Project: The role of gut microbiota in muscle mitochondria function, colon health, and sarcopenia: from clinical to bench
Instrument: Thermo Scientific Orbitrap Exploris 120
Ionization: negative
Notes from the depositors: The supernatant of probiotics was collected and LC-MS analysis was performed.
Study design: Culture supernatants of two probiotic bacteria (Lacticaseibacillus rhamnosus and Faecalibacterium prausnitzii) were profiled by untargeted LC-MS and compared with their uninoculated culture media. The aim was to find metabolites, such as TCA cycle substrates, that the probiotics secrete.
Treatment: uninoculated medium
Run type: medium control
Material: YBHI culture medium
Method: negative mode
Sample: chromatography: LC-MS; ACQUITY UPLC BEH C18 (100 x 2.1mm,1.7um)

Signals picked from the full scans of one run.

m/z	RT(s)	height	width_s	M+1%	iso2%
265.1	260	8.7e5	4	-	-
247.0	260	7.2e5	5	-	-
487.2	260	5.7e5	3	-	-
460.2	260	4.4e5	4	-	-
514.2	260	4.3e5	2	-	-
235.0	260	4.1e5	5	-	-
563.2	260	3.7e5	5	-	-
378.2	260	3.5e5	3	-	-
318.1	260	3.4e5	3	-	-
377.1	260	3.2e5	6	-	-
648.2	260	3.0e5	3	-	-
489.2	260	2.8e5	4	-	-
425.1	260	2.6e5	3	-	-
249.0	260	2.2e5	3	-	-
574.2	260	2.0e5	3	-	-
352.2	260	1.8e5	3	-	-
484.7	260	1.6e5	3	-	-
659.3	260	1.5e5	6	-	-
780.3	260	1.4e5	2	59	-
433.2	261	1.9e6	3	19	-
383.0	261	1.3e6	4	-	-
477.5	261	6.1e5	5	-	-
189.0	261	6.0e5	3	-	-
444.2	261	6.0e5	7	-	-
260.1	261	5.0e5	3	-	-
373.2	261	4.8e5	3	-	-
484.2	261	3.4e5	3	-	-
560.2	261	2.9e5	5	-	-
270.2	261	2.3e5	5	-	-
307.2	261	2.2e5	3	-	-
317.1	261	2.0e5	5	-	-
768.3	261	1.6e5	5	-	-
295.0	261	1.5e5	7	-	-
734.3	262	1.8e6	3	39	18
372.7	262	1.3e6	3	-	-
258.1	262	1.3e6	3	-	-
117.0	262	1.2e6	3	-	-
746.4	262	1.1e6	3	40	11
629.1	262	5.1e5	3	-	-
314.0	262	4.9e5	3	-	-
258.6	262	3.8e5	3	-	-
736.8	262	2.7e5	4	-	-
372.1	262	2.6e5	4	-	-
229.0	262	2.0e5	5	-	-
610.3	262	1.8e5	5	-	-
466.1	262	1.4e5	3	-	-
245.1	262	1.8e6	3	-	-
202.1	262	1.2e6	5	-	-
273.2	262	6.7e5	3	-	-
615.2	262	6.3e5	3	-	-
241.1	262	5.0e5	5	-	-
421.2	262	4.4e5	3	-	-
366.6	262	4.3e5	3	-	-
596.8	262	4.1e5	3	-	-
488.6	262	3.8e5	3	-	-
651.1	262	3.5e5	3	-	-
479.1	262	3.3e5	3	-	-
597.8	262	3.2e5	3	-	-
391.0	262	3.1e5	5	-	-
711.3	262	2.0e5	6	-	-
535.7	262	1.9e5	3	-	-
421.7	262	1.8e5	5	-	-
367.1	262	1.7e5	3	-	-
568.3	262	1.6e5	3	-	-
365.6	262	1.4e5	4	-	-
197.0	263	2.5e6	3	-	-
282.2	263	9.3e5	4	27	-
85.0	263	6.1e5	8	-	-
155.0	263	4.3e5	5	-	-
549.3	263	3.9e5	4	-	-
343.1	263	3.8e5	3	-	-
217.1	263	3.4e5	3	-	-
322.1	263	3.2e5	5	-	-
729.4	263	2.7e5	4	-	-
395.1	263	2.6e5	5	-	-
728.9	263	2.6e5	5	-	-
211.0	263	2.6e5	3	-	-
549.8	263	2.2e5	4	-	-
418.7	263	2.2e5	2	-	-
383.2	263	2.1e5	5	-	-
169.0	263	2.1e5	5	-	-
807.4	263	2.0e5	3	-	-
536.2	263	1.7e5	5	-	-
711.8	263	1.6e5	3	-	-
645.2	264	2.8e6	3	28	-
87.0	264	1.7e6	17	-	-
407.0	264	1.3e6	3	20	14
129.0	264	1.0e6	13	-	-
296.0	264	9.0e5	5	-	-
391.0	264	6.5e5	3	-	-
314.9	264	3.6e5	7	-	-
335.1	264	3.1e5	3	-	-
217.0	264	3.0e5	11	-	-
625.2	264	3.0e5	3	-	-
380.1	264	1.9e5	4	-	-
571.2	264	1.9e5	7	-	-
439.1	264	1.9e5	7	-	-
551.2	264	1.6e5	4	-	-
292.9	264	8.4e5	5	-	-
174.9	264	8.1e5	11	-	-
590.3	264	4.9e5	2	44	-
158.9	264	4.9e5	5	-	-
255.2	264	4.8e5	22	25	-
410.7	264	4.2e5	3	-	-
457.0	264	3.4e5	3	-	-
99.0	264	3.3e5	9	-	-
485.2	264	2.7e5	3	-	-
251.6	264	2.7e5	3	-	-
185.0	264	2.6e5	4	-	-
610.8	264	2.3e5	5	-	-
313.5	264	2.2e5	5	-	-
412.9	264	2.2e5	5	-	-
639.2	264	2.0e5	4	28	-
508.6	264	1.9e5	4	-	-
588.8	264	1.7e5	5	-	-
531.2	264	1.7e5	3	-	-
597.2	265	1.0e6	3	23	-
402.2	265	7.0e5	3	-	-
636.2	265	4.1e5	3	-	-
522.7	265	2.6e5	3	-	-
453.7	265	2.3e5	3	-	-
515.7	265	2.1e5	3	-	-
643.2	265	1.8e5	3	-	-
672.2	266	1.3e6	3	-	-
335.6	266	8.3e5	3	-	-
816.3	266	6.8e5	3	37	-
816.8	266	4.1e5	3	-	-
770.2	266	4.0e5	3	-	-
308.1	266	3.9e5	3	-	-
561.2	266	3.5e5	3	29	-
476.2	266	3.4e5	6	24	-
628.1	266	3.2e5	4	-	-
315.0	266	3.1e5	5	-	-
660.3	266	1.7e5	3	-	-
604.2	266	1.9e6	3	28	-
389.1	266	1.8e6	3	16	-
433.1	266	1.1e6	3	-	-
596.2	266	9.1e5	3	-	-
429.7	266	8.7e5	3	-	-
477.1	266	5.9e5	4	-	-
259.1	266	5.1e5	3	-	-
430.2	266	5.0e5	3	-	-
596.7	266	4.9e5	3	-	-
417.2	266	3.8e5	3	-	-
617.2	266	3.5e5	3	-	-
860.4	266	3.2e5	3	-	-
1095.5	266	2.5e5	3	-	-
449.2	266	2.5e5	3	-	-
601.8	267	8.4e5	3	-	-
647.8	267	4.9e5	3	-	-
333.1	267	4.2e5	3	-	-
461.1	267	3.7e5	3	-	-
490.2	267	3.1e5	3	-	-
611.1	267	1.8e5	7	56	-
264.1	267	1.6e5	5	-	-
388.2	267	1.6e5	3	-	-
159.0	267	1.5e5	19	-	-
400.8	267	1.5e5	4	-	-
503.2	268	2.3e6	7	-	-
601.1	268	1.8e6	3	26	-
473.1	268	7.7e5	3	15	30
341.1	268	4.4e5	4	-	-
436.2	268	4.3e5	5	-	-
357.1	268	3.4e5	3	-	-
519.7	268	3.1e5	4	-	-
648.2	268	3.0e5	5	-	-
524.7	268	2.7e5	4	-	-
699.1	268	2.4e5	3	-	-
393.2	268	2.2e5	3	-	-
658.2	268	2.0e5	3	-	-
492.2	268	2.0e5	5	-	-
368.1	268	1.7e5	3	-	-
737.3	268	1.6e5	3	-	-
660.8	268	1.5e5	4	-	-
382.6	268	1.5e5	3	-	-
425.1	268	3.0e6	3	15	-
423.1	268	4.5e5	5	-	-
567.2	268	4.5e5	3	-	-
497.1	268	3.9e5	3	-	-
437.1	268	3.0e5	3	-	-
275.1	268	2.9e5	3	-	-
567.7	268	2.7e5	3	-	-
523.1	268	2.6e5	7	-	-
514.2	268	1.5e5	3	-	-
203.1	269	5.5e5	3	-	-
679.3	269	4.7e5	3	-	-
442.2	269	3.9e5	5	-	-
307.2	269	3.6e5	7	-	-
283.3	269	2.9e5	9	-	-
577.2	269	2.9e5	4	-	-
416.1	269	2.4e5	3	-	-
652.2	269	2.2e5	3	-	-
476.6	269	2.0e5	7	-	-
615.2	269	2.0e5	4	-	-
325.6	269	1.8e5	3	-	-
408.2	269	1.8e5	9	-	-
885.4	269	1.6e5	4	-	-
470.7	269	1.5e5	6	-	-
579.6	269	1.4e5	2	-	-
331.2	270	6.6e5	3	-	-
333.5	270	4.5e5	4	-	-
364.2	270	3.6e5	3	-	-
602.2	270	2.9e5	7	-	-
520.7	270	2.1e5	5	-	-
336.6	270	2.5e6	3	-	-
771.2	270	1.5e6	3	29	9
467.2	270	7.7e5	3	-	-
412.1	270	5.9e5	4	16	-
616.3	270	4.0e5	3	-	-
350.1	270	3.8e5	4	-	-
618.2	270	3.5e5	3	-	-
726.4	270	3.4e5	3	38	-
558.2	270	3.4e5	4	-	-
403.1	270	2.8e5	4	-	-
467.7	270	2.8e5	3	-	-
590.7	270	2.7e5	4	-	-
726.9	270	2.6e5	3	20	-
74.8	270	2.5e5	3	-	-
766.8	270	1.8e5	6	-	-
422.1	271	1.5e6	3	-	-
549.2	271	1.0e6	3	-	-
845.3	271	6.2e5	3	-	-
422.6	271	4.6e5	3	-	-
518.7	271	4.4e5	4	-	-
563.1	271	4.2e5	3	-	-
418.1	271	3.3e5	3	-	-
315.0	271	2.6e5	3	-	-
496.6	271	2.2e5	3	-	-
731.3	271	1.9e5	3	50	-
394.2	271	1.9e5	5	-	-
708.2	271	1.7e5	4	-	-
662.2	271	1.4e5	3	-	-
367.1	272	4.6e5	2	-	-
493.2	272	4.2e5	3	22	-
813.3	272	3.5e5	3	34	-
510.7	272	3.4e5	5	-	-
735.2	272	3.2e5	3	-	-
383.7	272	2.3e5	5	-	-
519.2	272	2.1e5	3	-	-
493.7	272	1.9e5	3	-	-
462.7	272	1.8e5	5	-	-
367.6	272	1.5e5	3	-	-
543.7	272	2.1e6	3	20	-
540.2	272	1.7e6	3	24	-
362.1	272	1.6e6	3	14	-
544.2	272	9.4e5	3	-	-
649.8	272	8.5e5	3	53	14
521.7	272	8.0e5	4	-	-
242.2	272	6.3e5	5	10	-
406.1	272	6.1e5	3	-	-
650.3	272	4.9e5	3	59	-
468.2	272	4.4e5	3	-	-
561.2	272	4.2e5	3	-	-
432.7	272	3.8e5	3	13	-
522.2	272	3.4e5	4	-	-
282.2	272	3.0e5	4	-	-
406.6	272	2.1e5	3	-	-
468.7	272	1.8e5	3	-	-
611.0	272	1.4e5	6	-	-
486.2	273	2.8e6	3	-	-
486.7	273	1.2e6	3	-	-
404.1	273	1.1e6	3	18	-
433.1	273	1.1e6	3	18	8
491.2	273	8.1e5	3	-	-
620.2	273	6.9e5	3	-	-
529.7	273	6.5e5	3	15	-
309.6	273	5.3e5	3	-	-
449.6	273	4.9e5	4	-	-
973.3	273	3.8e5	3	38	-
474.7	273	3.6e5	3	-	-
693.3	273	3.3e5	4	33	-
520.2	273	2.8e5	7	-	-
572.2	273	2.8e5	3	-	-
728.8	273	2.2e5	4	-	-
603.8	273	2.1e5	3	-	-
667.1	273	2.0e5	3	-	-
461.2	273	1.7e5	3	-	-
729.3	273	1.7e5	4	-	-
478.7	274	9.6e5	3	-	-
523.7	274	4.7e5	3	-	-
479.2	274	4.2e5	3	-	-
390.1	274	3.5e5	3	-	-
530.2	274	3.0e5	3	-	-
644.8	274	2.6e5	4	-	-
516.6	274	2.5e5	3	-	-
693.8	274	2.3e5	3	-	-
543.2	274	2.2e5	6	-	-
459.2	274	2.1e5	4	-	-
398.6	274	2.0e5	3	-	-
689.2	274	1.9e5	3	-	-
447.1	274	1.5e5	3	-	-
320.1	274	1.4e5	7	-	-
968.4	274	1.4e5	3	-	-
550.2	274	2.7e6	3	16	-
550.7	274	1.5e6	3	-	-
428.0	274	1.2e6	3	13	12
709.2	274	6.0e5	3	30	-
751.8	274	5.6e5	3	21	-
354.1	274	3.9e5	3	-	-
348.1	274	3.0e5	3	-	-
860.9	274	2.5e5	3	-	-
417.7	274	2.3e5	3	-	-
633.3	274	2.0e5	5	-	-
386.6	274	1.9e5	3	-	-
610.6	274	1.7e5	4	-	-
599.2	274	1.6e5	3	-	-
518.2	274	1.5e5	3	-	-
641.6	274	1.5e5	4	-	-
487.2	275	1.6e6	3	16	-
423.7	275	1.4e6	3	-	-
589.2	275	1.1e6	3	30	-
847.3	275	9.2e5	3	34	-
487.7	275	8.1e5	3	-	-
751.3	275	7.7e5	3	41	-
589.7	275	6.9e5	4	-	-
417.2	275	6.5e5	3	-	-
371.1	275	6.1e5	3	-	-
477.1	275	3.2e5	3	37	-
400.2	275	3.0e5	3	-	-
825.8	275	2.8e5	3	-	-
825.3	275	2.8e5	3	-	-
835.3	275	2.5e5	3	49	-
630.6	275	1.9e5	8	-	-
449.2	275	1.9e5	4	-	-
861.4	275	1.7e5	4	-	-
634.2	275	1.7e5	3	-	-
600.7	275	1.6e5	2	-	-
774.8	275	1.5e5	6	-	-
975.4	275	1.4e5	3	-	-
443.6	276	3.0e6	3	11	-
444.1	276	1.0e6	3	-	-
538.7	276	7.1e5	3	-	-
888.3	276	5.7e5	3	-	-
542.7	276	5.3e5	5	-	-
539.2	276	4.3e5	3	-	-
648.2	276	2.7e5	3	-	-
575.2	276	2.7e5	3	43	-
401.1	276	2.6e5	3	-	-
803.8	276	2.5e5	4	-	-
567.2	276	2.2e5	5	-	-
684.8	276	2.1e5	3	-	-
371.6	276	1.8e5	4	-	-
516.1	276	1.5e5	4	-	-
414.6	276	1.5e5	2	-	-
601.1	276	1.8e6	3	22	-
743.3	276	1.4e6	3	41	11
383.1	276	7.3e5	3	17	-
341.1	276	4.4e5	3	-	-
443.1	276	3.8e5	3	-	-
421.1	276	3.8e5	3	-	-
458.2	276	3.7e5	5	-	-
564.2	276	3.7e5	3	21	-
699.0	276	3.0e5	7	-	-
606.8	276	2.8e5	3	25	-
283.3	276	2.6e5	16	-	-
631.2	276	2.3e5	3	-	-
624.7	276	2.2e5	5	-	-
547.7	276	2.0e5	4	-	-
643.2	276	1.8e5	4	-	-
551.7	276	1.6e5	7	-	-
841.3	276	1.6e5	3	-	-
465.2	276	1.4e5	4	-	-
458.7	276	1.4e5	4	-	-
591.2	277	5.4e5	3	36	-
511.2	277	3.9e5	3	-	-
652.2	277	3.3e5	6	17	-
591.7	277	3.1e5	5	-	-
563.2	277	2.9e5	3	-	-
645.7	277	2.7e5	4	16	-
630.0	277	2.3e5	5	-	-
646.2	277	2.2e5	3	-	-
466.5	277	1.8e5	3	-	-
511.7	277	1.8e5	4	-	-
621.2	278	1.7e6	3	29	7
310.1	278	1.5e6	3	-	-
760.3	278	1.0e6	3	33	-
264.1	278	5.6e5	4	-	-
498.2	278	5.0e5	3	-	-
749.3	278	4.6e5	4	-	-
310.6	278	3.8e5	3	-	-
379.6	278	3.4e5	3	-	-
694.7	278	2.5e5	4	37	-
671.6	278	2.4e5	3	-	-
652.7	278	2.2e5	5	-	-
335.2	278	2.1e5	4	-	-
521.2	278	2.0e5	4	-	-
672.3	278	1.8e5	6	-	-
695.2	278	1.8e5	3	-	-
450.1	278	1.8e5	5	-	-
598.2	278	1.7e5	3	-	-
690.7	278	7.2e5	3	23	-
629.6	278	5.9e5	3	-	-
691.2	278	5.2e5	3	-	-
735.0	278	3.3e5	3	-	-
671.9	278	3.1e5	3	-	-
1007.9	278	3.1e5	3	62	-
1008.4	278	2.7e5	4	-	-
376.1	278	2.6e5	7	-	-
633.7	278	2.1e5	3	-	-
748.3	278	1.8e5	3	-	-
